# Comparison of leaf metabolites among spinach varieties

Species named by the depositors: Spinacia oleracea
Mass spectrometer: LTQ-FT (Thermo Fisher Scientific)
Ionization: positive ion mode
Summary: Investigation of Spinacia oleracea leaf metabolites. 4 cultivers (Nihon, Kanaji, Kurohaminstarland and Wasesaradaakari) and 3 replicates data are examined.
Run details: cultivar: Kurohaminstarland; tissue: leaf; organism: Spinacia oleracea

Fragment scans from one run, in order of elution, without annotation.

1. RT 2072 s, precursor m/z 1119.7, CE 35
{"mz": [599.3, 650.5, 736.1, 805.3, 810.6, 882.8, 935.1, 958.0, 1057.5, 1083.1], "rel": [15, 12, 34, 13, 35, 50, 36, 100, 9, 20]}

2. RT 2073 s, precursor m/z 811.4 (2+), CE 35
{"mz": [666.2, 680.4, 722.8, 736.9, 788.5, 793.6, 1066.4, 1164.5, 1165.4, 1222.6], "rel": [13, 48, 11, 100, 18, 9, 6, 5, 14, 7]}

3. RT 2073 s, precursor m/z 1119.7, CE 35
{"mz": [812.6, 957.4, 1008.6, 1047.5, 1089.6], "rel": [37, 71, 100, 64, 24]}

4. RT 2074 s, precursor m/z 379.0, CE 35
{"mz": [310.0, 310.9], "rel": [29, 100]}

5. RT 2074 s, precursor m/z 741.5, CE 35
{"mz": [599.7, 600.5], "rel": [14, 100]}

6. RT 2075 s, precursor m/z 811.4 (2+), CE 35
{"mz": [666.2, 679.9, 680.6, 722.7, 736.8, 737.6, 788.3, 793.6, 1164.6, 1165.5], "rel": [16, 19, 42, 12, 100, 22, 16, 10, 8, 19]}

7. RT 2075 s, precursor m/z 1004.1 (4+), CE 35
{"mz": [721.4, 781.9, 830.7, 836.2, 923.4, 943.9, 1130.2, 1285.9, 1405.2, 1796.3], "rel": [24, 23, 100, 14, 27, 30, 27, 27, 26, 52]}

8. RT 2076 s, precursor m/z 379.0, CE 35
{"mz": [310.0, 311.0], "rel": [32, 100]}

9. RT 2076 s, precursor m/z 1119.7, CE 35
{"mz": [485.8, 583.7, 653.4, 708.1, 828.3, 957.5, 1047.5, 1061.4, 1098.0, 1101.2], "rel": [57, 30, 94, 26, 18, 37, 21, 32, 100, 60]}

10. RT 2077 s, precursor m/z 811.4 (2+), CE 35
{"mz": [666.2, 680.2, 680.9, 722.8, 736.4, 737.1, 788.5, 793.5, 1164.5, 1165.5], "rel": [15, 53, 16, 12, 25, 100, 23, 11, 11, 15]}

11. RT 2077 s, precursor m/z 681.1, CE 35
{"mz": [260.0, 314.1, 329.1, 353.1], "rel": [5, 18, 100, 4]}

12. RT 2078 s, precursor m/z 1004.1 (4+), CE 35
{"mz": [842.4, 931.2, 936.6, 961.7, 1049.1, 1104.8, 1113.3, 1162.1, 1405.3, 1522.2], "rel": [90, 100, 39, 28, 72, 29, 61, 73, 52, 59]}

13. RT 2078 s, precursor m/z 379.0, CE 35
{"mz": [310.0, 310.9], "rel": [31, 100]}

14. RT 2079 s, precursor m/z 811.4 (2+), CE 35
{"mz": [666.2, 680.2, 681.0, 722.9, 736.9, 788.5, 793.5, 1164.5, 1165.5, 1222.5], "rel": [9, 42, 13, 15, 100, 16, 8, 7, 16, 6]}

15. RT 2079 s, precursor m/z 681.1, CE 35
{"mz": [260.1, 314.2, 329.1, 353.1], "rel": [6, 17, 100, 5]}

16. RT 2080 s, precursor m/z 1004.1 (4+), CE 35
{"mz": [581.6, 642.4, 676.1, 823.4, 914.1, 1000.5, 1104.6, 1135.8, 1210.6, 1242.0], "rel": [44, 51, 56, 71, 81, 50, 93, 100, 44, 85]}

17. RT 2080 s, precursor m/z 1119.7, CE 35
{"mz": [650.6, 667.4, 812.2, 855.3, 857.5, 867.3, 877.2, 989.8, 1045.0, 1101.4], "rel": [28, 53, 39, 100, 44, 32, 60, 37, 40, 30]}

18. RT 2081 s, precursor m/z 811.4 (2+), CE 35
{"mz": [666.1, 680.3, 681.0, 723.2, 736.7, 737.4, 788.5, 1164.7, 1165.6, 1222.6], "rel": [13, 63, 14, 16, 100, 33, 26, 11, 16, 10]}

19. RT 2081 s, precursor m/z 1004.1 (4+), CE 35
{"mz": [332.1, 402.2, 872.0, 875.9, 958.1, 968.0, 989.0, 1127.2, 1286.0, 1637.0], "rel": [27, 100, 22, 20, 66, 65, 75, 77, 31, 27]}

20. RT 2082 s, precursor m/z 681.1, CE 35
{"mz": [260.0, 314.1, 329.0, 353.1], "rel": [4, 19, 100, 4]}

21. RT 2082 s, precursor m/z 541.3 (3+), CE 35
{"mz": [491.4, 498.0, 509.7, 525.7, 679.9, 736.5], "rel": [9, 4, 8, 6, 4, 100]}

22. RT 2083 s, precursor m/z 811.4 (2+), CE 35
{"mz": [666.1, 679.8, 680.5, 723.0, 736.6, 737.4, 787.9, 788.5, 1164.5, 1165.6], "rel": [16, 21, 34, 10, 100, 19, 8, 16, 15, 13]}

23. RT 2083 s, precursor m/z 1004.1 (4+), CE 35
{"mz": [802.3, 810.2, 871.2, 876.7, 985.4, 1127.8, 1136.8, 1170.6, 1461.1, 1887.4], "rel": [43, 40, 100, 35, 55, 34, 64, 57, 33, 43]}

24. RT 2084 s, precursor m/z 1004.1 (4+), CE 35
{"mz": [693.4, 760.5, 841.7, 887.9, 973.9, 979.5, 986.6, 1200.4], "rel": [6, 34, 71, 25, 71, 100, 20, 15]}

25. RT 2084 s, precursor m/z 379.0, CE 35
{"mz": [310.0, 310.9], "rel": [32, 100]}

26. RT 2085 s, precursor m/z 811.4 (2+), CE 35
{"mz": [666.4, 680.2, 680.9, 722.7, 736.5, 737.1, 788.2, 793.6, 1165.5, 1222.6], "rel": [11, 45, 14, 9, 24, 100, 15, 11, 18, 9]}

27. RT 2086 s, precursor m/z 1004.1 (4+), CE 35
{"mz": [478.4, 674.2, 766.9, 889.3, 983.7, 987.4, 1189.1, 1269.4, 1356.6, 1765.0], "rel": [41, 27, 55, 27, 100, 62, 72, 25, 67, 22]}

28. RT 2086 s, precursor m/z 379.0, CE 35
{"mz": [310.0, 311.0], "rel": [33, 100]}

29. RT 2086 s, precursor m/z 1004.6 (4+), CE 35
{"mz": [636.6, 737.5, 800.0, 823.4, 893.8, 936.2, 957.9, 1064.5, 1133.4, 1265.8], "rel": [55, 65, 50, 76, 65, 49, 55, 83, 49, 100]}

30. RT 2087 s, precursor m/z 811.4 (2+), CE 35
{"mz": [666.4, 680.2, 680.9, 722.7, 736.3, 737.0, 788.5, 1164.5, 1165.5, 1222.6], "rel": [18, 40, 17, 16, 13, 100, 18, 7, 19, 7]}

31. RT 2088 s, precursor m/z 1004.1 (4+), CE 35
{"mz": [680.3, 708.9, 765.5, 784.9, 829.4, 907.8, 1063.6, 1100.6, 1173.3, 1206.0], "rel": [90, 100, 63, 36, 36, 67, 58, 50, 64, 46]}

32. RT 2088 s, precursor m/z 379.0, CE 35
{"mz": [310.1, 311.0], "rel": [41, 100]}

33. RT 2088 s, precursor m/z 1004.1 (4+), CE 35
{"mz": [581.1, 740.6, 853.3, 885.7, 967.3, 1054.7, 1104.2, 1170.0, 1260.3, 1403.9], "rel": [64, 78, 85, 46, 35, 90, 61, 50, 100, 36]}

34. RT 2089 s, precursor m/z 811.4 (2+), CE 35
{"mz": [666.4, 680.2, 681.0, 722.7, 736.9, 788.5, 793.6, 1066.5, 1165.5, 1222.6], "rel": [13, 42, 11, 9, 100, 20, 10, 7, 13, 8]}

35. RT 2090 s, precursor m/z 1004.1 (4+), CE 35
{"mz": [680.3, 737.4, 795.1, 838.2, 842.4, 936.0, 1063.4, 1101.1, 1204.6, 1532.0], "rel": [47, 100, 57, 73, 74, 41, 40, 62, 84, 39]}

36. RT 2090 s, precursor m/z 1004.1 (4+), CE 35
{"mz": [324.8, 589.3, 633.9, 650.4, 871.7, 884.6, 1120.7, 1371.8, 1404.6, 1479.1], "rel": [16, 62, 18, 43, 44, 40, 100, 25, 33, 14]}

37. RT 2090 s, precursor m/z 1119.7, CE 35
{"mz": [631.4, 678.5, 767.8, 830.7, 957.5, 1101.4], "rel": [26, 81, 74, 45, 100, 66]}

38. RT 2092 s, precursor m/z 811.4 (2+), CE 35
{"mz": [666.3, 679.9, 680.5, 722.9, 736.8, 737.5, 788.5, 793.5, 1066.5, 1165.5], "rel": [13, 19, 57, 23, 100, 33, 26, 12, 11, 20]}

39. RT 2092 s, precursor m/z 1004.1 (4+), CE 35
{"mz": [303.0, 573.5, 785.6, 857.5, 865.9, 922.0, 968.2, 984.5, 987.6, 1251.4], "rel": [10, 15, 11, 23, 21, 9, 40, 100, 33, 45]}

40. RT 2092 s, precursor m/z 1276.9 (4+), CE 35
{"mz": [671.5, 951.6, 1252.8, 1258.4, 1417.4, 1866.3, 1952.8], "rel": [100, 39, 50, 100, 11, 25, 19]}

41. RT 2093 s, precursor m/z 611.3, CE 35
{"mz": [195.1, 397.2, 398.2, 399.2, 437.2, 438.2, 448.3, 449.2, 450.1, 579.3], "rel": [14, 38, 69, 85, 12, 12, 24, 60, 100, 48]}

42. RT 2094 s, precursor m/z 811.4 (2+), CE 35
{"mz": [666.2, 680.3, 723.1, 736.7, 737.4, 788.5, 793.6, 1164.6, 1165.5, 1222.5], "rel": [12, 60, 11, 100, 28, 24, 11, 9, 18, 8]}

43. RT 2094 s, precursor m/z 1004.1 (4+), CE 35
{"mz": [528.6, 822.7, 935.5, 968.8, 979.0, 1092.1, 1100.4, 1179.7, 1210.7, 1236.9], "rel": [45, 73, 75, 49, 47, 98, 93, 71, 100, 56]}

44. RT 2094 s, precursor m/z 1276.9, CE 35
{"mz": [532.2, 878.6, 952.2, 1259.7, 1262.4], "rel": [21, 12, 100, 70, 50]}

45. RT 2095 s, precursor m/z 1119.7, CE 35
{"mz": [664.2, 789.3, 809.3, 810.3, 818.6, 957.5, 986.1, 1021.3, 1075.2, 1091.5], "rel": [18, 23, 32, 100, 44, 33, 69, 32, 25, 11]}

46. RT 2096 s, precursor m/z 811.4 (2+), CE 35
{"mz": [666.2, 679.8, 680.5, 723.0, 736.8, 737.4, 788.3, 793.7, 1164.6, 1165.5], "rel": [17, 18, 55, 16, 100, 28, 14, 12, 12, 16]}

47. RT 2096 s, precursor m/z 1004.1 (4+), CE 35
{"mz": [842.4, 907.1, 944.3, 945.5, 958.4, 984.3, 1054.9, 1063.6, 1239.0, 1302.1], "rel": [38, 59, 99, 41, 49, 45, 100, 44, 45, 43]}

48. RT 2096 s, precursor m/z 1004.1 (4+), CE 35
{"mz": [428.4, 666.4, 711.6, 734.8, 885.5, 926.3, 936.7, 945.5, 1241.0, 1628.9], "rel": [22, 54, 16, 20, 43, 30, 67, 43, 100, 40]}

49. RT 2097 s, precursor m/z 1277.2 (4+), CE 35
{"mz": [1168.4, 1184.2, 1247.4, 1449.2, 1451.9, 1476.6, 1484.4, 1625.5, 1693.9, 1882.8], "rel": [47, 74, 100, 27, 16, 16, 16, 24, 41, 25]}

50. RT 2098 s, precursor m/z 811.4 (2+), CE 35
{"mz": [666.4, 680.2, 681.0, 722.8, 736.8, 737.5, 788.4, 793.7, 1164.4, 1165.5], "rel": [9, 50, 15, 17, 100, 30, 23, 10, 9, 19]}

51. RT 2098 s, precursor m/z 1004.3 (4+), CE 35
{"mz": [521.3, 821.6, 894.8, 920.2, 974.3, 1113.3, 1136.7, 1205.0, 1289.8, 1331.7], "rel": [16, 15, 37, 100, 23, 53, 17, 14, 16, 28]}

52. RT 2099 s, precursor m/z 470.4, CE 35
{"mz": [303.5, 306.4, 330.1, 331.9, 341.9, 350.0, 388.6, 429.4, 447.1, 452.1], "rel": [42, 74, 45, 32, 68, 51, 50, 100, 55, 82]}

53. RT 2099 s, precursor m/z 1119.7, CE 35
{"mz": [664.2, 689.4, 697.3, 870.4, 939.0, 957.2, 1021.3, 1024.7, 1086.1], "rel": [9, 20, 14, 29, 15, 56, 36, 9, 100]}

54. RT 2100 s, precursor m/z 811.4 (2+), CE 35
{"mz": [666.2, 679.8, 680.5, 722.8, 736.7, 737.5, 788.4, 1164.7, 1165.6, 1222.6], "rel": [17, 13, 69, 15, 100, 44, 29, 14, 21, 10]}

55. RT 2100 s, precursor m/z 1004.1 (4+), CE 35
{"mz": [395.0, 624.8, 729.5, 748.1, 975.3, 1092.3, 1104.4], "rel": [50, 93, 49, 100, 29, 75, 63]}

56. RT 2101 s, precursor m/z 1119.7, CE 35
{"mz": [795.3, 810.5, 883.4, 934.4, 938.2, 957.2, 972.7, 990.8, 1005.1], "rel": [8, 6, 40, 48, 55, 42, 100, 24, 11]}

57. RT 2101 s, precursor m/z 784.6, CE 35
{"mz": [502.3, 504.3, 520.2, 553.5, 600.4, 643.4, 686.6, 752.8, 761.7, 767.0], "rel": [40, 25, 24, 100, 26, 26, 43, 33, 37, 31]}

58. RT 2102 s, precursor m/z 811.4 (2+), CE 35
{"mz": [666.2, 679.8, 680.4, 722.9, 736.4, 737.1, 788.3, 794.0, 1165.5, 1222.6], "rel": [13, 11, 51, 16, 32, 100, 17, 11, 19, 9]}

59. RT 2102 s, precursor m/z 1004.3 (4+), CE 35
{"mz": [570.3, 625.0, 668.2, 833.9, 945.6, 946.3, 947.7, 960.5, 1136.3, 1674.9], "rel": [65, 42, 34, 77, 79, 90, 100, 77, 55, 31]}

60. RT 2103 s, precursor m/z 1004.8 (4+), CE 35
{"mz": [657.3, 809.3, 838.4, 930.8, 958.3, 985.9, 1101.2, 1113.6, 1242.1, 1547.9], "rel": [51, 70, 54, 61, 100, 88, 53, 64, 60, 65]}

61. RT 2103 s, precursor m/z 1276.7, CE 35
{"mz": [790.9, 921.9], "rel": [100, 70]}

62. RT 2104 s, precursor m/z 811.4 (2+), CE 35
{"mz": [666.1, 680.2, 680.9, 722.8, 736.9, 788.5, 793.7, 1066.5, 1164.5, 1165.5], "rel": [10, 39, 15, 9, 100, 22, 12, 7, 8, 16]}

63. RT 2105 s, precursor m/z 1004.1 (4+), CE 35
{"mz": [764.2, 876.7, 970.0, 984.9, 1064.5, 1205.4, 1283.1], "rel": [21, 14, 46, 55, 20, 35, 100]}

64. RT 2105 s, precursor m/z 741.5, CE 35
{"mz": [599.6, 600.5], "rel": [12, 100]}

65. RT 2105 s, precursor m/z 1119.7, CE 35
{"mz": [438.3, 462.2, 735.4, 757.6, 809.0, 980.4, 1002.7, 1024.4, 1081.4, 1101.2], "rel": [28, 46, 54, 40, 41, 34, 31, 71, 54, 100]}

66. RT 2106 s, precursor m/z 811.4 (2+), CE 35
{"mz": [666.1, 680.2, 681.0, 722.9, 736.9, 788.3, 793.5, 1066.5, 1164.6, 1165.5], "rel": [9, 48, 14, 12, 100, 14, 9, 7, 8, 16]}

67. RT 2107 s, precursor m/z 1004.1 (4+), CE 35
{"mz": [436.6, 577.4, 755.2, 782.3, 802.2, 958.5, 1092.4, 1132.9, 1205.6, 1234.7], "rel": [7, 28, 26, 8, 35, 48, 27, 100, 90, 22]}

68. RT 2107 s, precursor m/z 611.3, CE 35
{"mz": [195.1, 367.1, 397.2, 398.2, 399.3, 438.2, 448.2, 449.2, 450.2, 579.3], "rel": [12, 10, 34, 68, 79, 11, 20, 67, 100, 42]}

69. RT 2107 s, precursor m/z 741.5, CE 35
{"mz": [599.4, 600.4], "rel": [7, 100]}

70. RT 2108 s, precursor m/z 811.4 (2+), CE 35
{"mz": [666.2, 680.2, 681.0, 722.8, 736.9, 788.3, 793.6, 1066.5, 1164.6, 1165.6], "rel": [14, 45, 12, 12, 100, 13, 9, 5, 6, 17]}

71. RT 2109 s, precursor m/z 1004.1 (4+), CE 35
{"mz": [341.2, 644.4, 700.3, 729.5, 880.3, 945.5, 958.3, 986.4, 1064.2, 1289.1], "rel": [21, 80, 58, 26, 39, 31, 100, 79, 79, 33]}

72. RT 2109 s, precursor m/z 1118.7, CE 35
{"mz": [725.5, 828.7, 955.8, 957.2, 972.3, 990.4, 999.3, 1075.5, 1083.6, 1101.3], "rel": [43, 46, 63, 100, 48, 100, 25, 39, 33, 45]}

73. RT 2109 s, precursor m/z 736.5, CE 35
{"mz": [595.3], "rel": [100]}

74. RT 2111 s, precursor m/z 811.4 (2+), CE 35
{"mz": [666.3, 680.4, 722.7, 728.0, 736.9, 788.3, 788.9, 793.6, 1165.5, 1166.5], "rel": [12, 42, 10, 7, 100, 17, 11, 10, 18, 8]}

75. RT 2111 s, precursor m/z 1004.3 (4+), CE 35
{"mz": [636.6, 793.5, 802.0, 842.2, 871.6, 893.6, 974.4, 1113.1, 1128.0, 1405.9], "rel": [37, 42, 100, 67, 47, 35, 45, 55, 70, 34]}

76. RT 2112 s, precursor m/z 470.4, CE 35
{"mz": [291.1, 302.3, 304.5, 330.4, 341.4, 356.6, 379.3, 399.7, 429.4, 443.1], "rel": [56, 48, 59, 40, 83, 59, 42, 100, 94, 45]}

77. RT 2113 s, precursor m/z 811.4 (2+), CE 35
{"mz": [666.5, 680.2, 681.0, 722.9, 736.7, 737.4, 788.5, 793.7, 1165.5, 1222.6], "rel": [17, 60, 16, 16, 100, 34, 27, 13, 23, 12]}

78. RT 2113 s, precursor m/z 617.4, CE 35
{"mz": [209.3, 221.2, 233.2, 299.3, 391.3, 431.3, 511.4, 525.4, 581.4, 599.4], "rel": [3, 12, 5, 4, 4, 4, 3, 100, 6, 23]}

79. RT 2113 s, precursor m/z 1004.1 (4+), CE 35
{"mz": [351.5, 689.6, 741.4, 743.2, 841.7, 872.2, 873.4, 986.6], "rel": [61, 17, 100, 31, 53, 51, 53, 58]}

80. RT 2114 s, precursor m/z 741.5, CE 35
{"mz": [600.3], "rel": [100]}

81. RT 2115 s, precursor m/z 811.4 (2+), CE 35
{"mz": [666.2, 680.2, 680.9, 723.0, 736.8, 737.5, 788.5, 793.6, 1164.5, 1165.5], "rel": [14, 48, 17, 16, 100, 33, 27, 9, 8, 21]}

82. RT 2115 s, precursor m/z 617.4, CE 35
{"mz": [181.1, 197.3, 221.3, 233.2, 431.2, 507.3, 511.3, 525.4, 581.4, 599.4], "rel": [3, 3, 12, 3, 3, 3, 4, 100, 7, 26]}

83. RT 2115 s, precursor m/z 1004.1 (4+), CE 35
{"mz": [482.4, 654.0, 694.1, 781.3, 831.5, 842.2, 944.1, 1078.1, 1141.4, 1241.5], "rel": [54, 68, 54, 90, 60, 100, 63, 72, 76, 88]}

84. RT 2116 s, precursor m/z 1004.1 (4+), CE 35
{"mz": [551.0, 823.2, 830.8, 876.0, 905.4, 985.3, 1110.9], "rel": [32, 77, 32, 59, 30, 14, 100]}

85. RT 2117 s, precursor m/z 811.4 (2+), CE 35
{"mz": [666.3, 680.2, 681.0, 722.8, 736.7, 737.5, 788.3, 793.5, 1164.5, 1165.5], "rel": [14, 44, 12, 11, 100, 16, 18, 12, 10, 13]}

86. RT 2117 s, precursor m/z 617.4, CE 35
{"mz": [197.2, 209.0, 221.2, 233.1, 364.3, 511.3, 525.3, 543.4, 581.4, 599.3], "rel": [3, 4, 13, 4, 3, 5, 100, 4, 6, 33]}

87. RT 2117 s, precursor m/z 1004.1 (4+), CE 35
{"mz": [592.5, 656.4, 793.1, 815.0, 914.8, 984.1, 1161.6], "rel": [91, 21, 49, 56, 91, 64, 100]}

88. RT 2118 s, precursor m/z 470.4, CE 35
{"mz": [302.2, 303.2, 333.7, 376.9, 389.8, 429.3, 446.1, 447.0, 449.5, 452.3], "rel": [89, 50, 100, 83, 73, 96, 45, 95, 66, 87]}

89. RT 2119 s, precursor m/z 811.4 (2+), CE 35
{"mz": [666.2, 680.2, 680.9, 722.8, 736.7, 737.5, 788.4, 793.6, 1165.5, 1222.5], "rel": [16, 52, 19, 14, 100, 32, 22, 12, 18, 10]}

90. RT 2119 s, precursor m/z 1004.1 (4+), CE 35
{"mz": [680.4, 748.4, 815.0, 879.8, 894.4, 920.9, 984.3, 1054.7, 1184.3], "rel": [8, 32, 43, 100, 67, 48, 19, 11, 22]}

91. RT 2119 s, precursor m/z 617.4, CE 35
{"mz": [197.2, 221.3, 225.3, 364.1, 391.4, 459.3, 511.5, 525.3, 581.5, 599.4], "rel": [4, 14, 4, 4, 3, 3, 5, 100, 6, 27]}

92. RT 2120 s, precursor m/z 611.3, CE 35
{"mz": [367.2, 397.2, 398.2, 399.2, 438.2, 448.2, 449.2, 450.2, 578.5, 579.3], "rel": [13, 38, 69, 80, 16, 19, 75, 100, 13, 42]}

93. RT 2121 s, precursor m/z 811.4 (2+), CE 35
{"mz": [666.5, 680.2, 681.0, 722.9, 736.9, 788.4, 793.6, 1066.4, 1164.4, 1165.5], "rel": [10, 48, 15, 14, 100, 16, 8, 7, 7, 19]}

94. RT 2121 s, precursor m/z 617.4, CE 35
{"mz": [197.2, 209.2, 221.2, 233.3, 299.2, 511.4, 525.4, 563.5, 581.3, 599.4], "rel": [4, 3, 13, 4, 4, 4, 100, 4, 10, 28]}

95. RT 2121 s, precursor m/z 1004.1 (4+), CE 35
{"mz": [685.1, 770.5, 839.3, 931.8], "rel": [92, 43, 62, 100]}

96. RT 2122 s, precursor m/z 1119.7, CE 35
{"mz": [725.3, 736.7, 874.1, 878.3, 939.4, 957.2, 1087.3, 1101.3], "rel": [45, 47, 43, 41, 70, 17, 62, 100]}

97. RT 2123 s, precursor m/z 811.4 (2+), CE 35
{"mz": [666.2, 680.2, 680.9, 722.7, 736.9, 788.3, 793.5, 1066.4, 1164.6, 1165.5], "rel": [15, 43, 13, 7, 100, 15, 10, 7, 9, 15]}

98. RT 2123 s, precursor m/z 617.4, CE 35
{"mz": [221.2, 299.2, 511.4, 525.3, 581.5, 599.4], "rel": [11, 4, 3, 100, 6, 22]}

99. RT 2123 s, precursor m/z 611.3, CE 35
{"mz": [195.1, 366.2, 397.2, 398.2, 399.2, 438.2, 448.2, 449.2, 450.2, 579.2], "rel": [13, 11, 36, 53, 82, 12, 22, 65, 100, 45]}

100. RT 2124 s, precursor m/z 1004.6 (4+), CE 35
{"mz": [788.9, 793.4, 802.5, 842.4, 872.0, 957.9, 1050.3, 1127.5, 1206.2, 1498.9], "rel": [79, 68, 33, 40, 74, 41, 83, 100, 47, 71]}
